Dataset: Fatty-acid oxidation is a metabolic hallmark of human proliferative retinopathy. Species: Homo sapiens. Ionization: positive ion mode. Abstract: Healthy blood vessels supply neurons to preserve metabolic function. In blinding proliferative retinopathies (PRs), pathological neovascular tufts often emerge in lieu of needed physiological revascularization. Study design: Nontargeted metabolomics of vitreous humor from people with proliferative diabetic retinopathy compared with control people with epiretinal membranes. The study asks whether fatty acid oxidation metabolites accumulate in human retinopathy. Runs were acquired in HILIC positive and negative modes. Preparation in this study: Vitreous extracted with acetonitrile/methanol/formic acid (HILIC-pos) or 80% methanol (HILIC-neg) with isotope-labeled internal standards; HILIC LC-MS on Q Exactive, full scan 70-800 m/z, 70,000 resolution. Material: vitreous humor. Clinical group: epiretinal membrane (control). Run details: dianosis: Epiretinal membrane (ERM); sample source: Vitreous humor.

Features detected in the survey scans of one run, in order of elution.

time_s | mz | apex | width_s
453 | 239.149 | 1.3e5 | 14
453 | 465.194 | 8.3e4 | 4
454 | 102.128 | 1.3e6 | 5
454 | 340.260 | 8.7e4 | 3
454 | 148.097 | 2.6e5 | 4
454 | 192.061 | 1.2e5 | 4
454 | 180.990 | 9.0e4 | 14
455 | 141.959 | 1.1e6 | 14
455 | 217.107 | 5.8e5 | 25
455 | 138.995 | 2.0e5 | 13
455 | 113.964 | 1.4e5 | 14
455 | 230.140 | 9.0e4 | 30
456 | 202.069 | 9.7e5 | 2
456 | 132.102 | 5.1e5 | 28
456 | 226.069 | 3.7e5 | 3
456 | 283.175 | 1.2e5 | 15
456 | 148.133 | 9.1e4 | 4
456 | 300.107 | 8.8e5 | 3
456 | 83.060 | 5.7e5 | 13
456 | 504.265 | 2.4e5 | 4
456 | 166.086 | 1.7e5 | 7
456 | 172.094 | 1.4e5 | 5
456 | 278.125 | 1.4e5 | 3
456 | 194.115 | 8.0e4 | 5
456 | 142.098 | 6.8e4 | 14
457 | 159.969 | 1.4e5 | 13
457 | 154.990 | 8.1e4 | 14
457 | 186.008 | 7.0e4 | 13
457 | 578.339 | 6.3e5 | 4
457 | 164.930 | 4.3e5 | 3
457 | 130.159 | 3.4e5 | 124
457 | 322.887 | 1.4e5 | 3
457 | 254.899 | 1.3e5 | 3
457 | 232.917 | 1.1e5 | 3
457 | 214.084 | 8.3e4 | 13
457 | 390.874 | 7.2e4 | 3
457 | 583.294 | 6.7e4 | 3
458 | 316.081 | 3.0e5 | 3
458 | 128.068 | 2.9e5 | 3
458 | 142.948 | 2.3e5 | 3
458 | 446.888 | 1.4e5 | 2
458 | 242.043 | 1.2e5 | 4
458 | 162.076 | 1.2e5 | 5
458 | 223.988 | 7.0e4 | 14
458 | 122.924 | 1.1e6 | 2
458 | 242.926 | 9.0e5 | 2
458 | 106.086 | 8.9e5 | 4
458 | 180.904 | 2.4e5 | 3
458 | 174.938 | 1.7e5 | 3
458 | 218.043 | 1.3e5 | 3
458 | 378.900 | 1.3e5 | 2
458 | 244.924 | 7.3e4 | 2
459 | 348.723 | 4.5e5 | 4
459 | 357.236 | 2.6e5 | 4
459 | 106.951 | 2.3e5 | 4
459 | 266.152 | 1.8e5 | 5
459 | 696.438 | 1.4e5 | 5
459 | 340.209 | 1.3e5 | 4
459 | 394.874 | 9.7e4 | 2
459 | 173.081 | 7.5e4 | 21
459 | 326.887 | 6.9e4 | 2
459 | 258.900 | 8.1e5 | 7
459 | 141.000 | 6.6e5 | 20
459 | 178.144 | 1.9e5 | 4
459 | 548.292 | 1.2e5 | 4
459 | 148.060 | 1.1e5 | 4
459 | 494.810 | 1.1e5 | 4
459 | 410.848 | 1.1e5 | 3
459 | 599.268 | 1.0e5 | 3
459 | 193.998 | 9.9e4 | 4
459 | 76.076 | 8.5e4 | 4
459 | 158.922 | 8.1e4 | 10
459 | 285.100 | 7.9e4 | 8
459 | 202.048 | 6.8e4 | 5
460 | 118.065 | 4.9e5 | 10
460 | 196.878 | 3.3e5 | 8
460 | 359.187 | 1.1e5 | 4
460 | 260.186 | 1.1e5 | 4
460 | 717.367 | 1.0e5 | 4
460 | 569.221 | 9.1e4 | 3
461 | 118.123 | 5.0e5 | 4
461 | 181.962 | 4.0e5 | 2
461 | 510.784 | 2.1e5 | 5
461 | 122.927 | 2.1e5 | 4
461 | 378.165 | 1.4e5 | 4
461 | 321.131 | 1.4e5 | 7
461 | 342.861 | 1.2e5 | 7
461 | 367.701 | 1.2e5 | 4
461 | 268.855 | 9.1e4 | 6
461 | 189.052 | 9.0e4 | 9
461 | 364.801 | 7.8e4 | 4
461 | 201.089 | 7.4e4 | 6
461 | 512.782 | 7.1e4 | 5
461 | 212.852 | 1.2e6 | 4
461 | 458.770 | 1.0e6 | 3
461 | 542.732 | 8.5e5 | 3
461 | 442.796 | 6.9e5 | 4
461 | 74.060 | 5.6e5 | 16
461 | 358.835 | 5.5e5 | 4
461 | 526.758 | 5.4e5 | 4
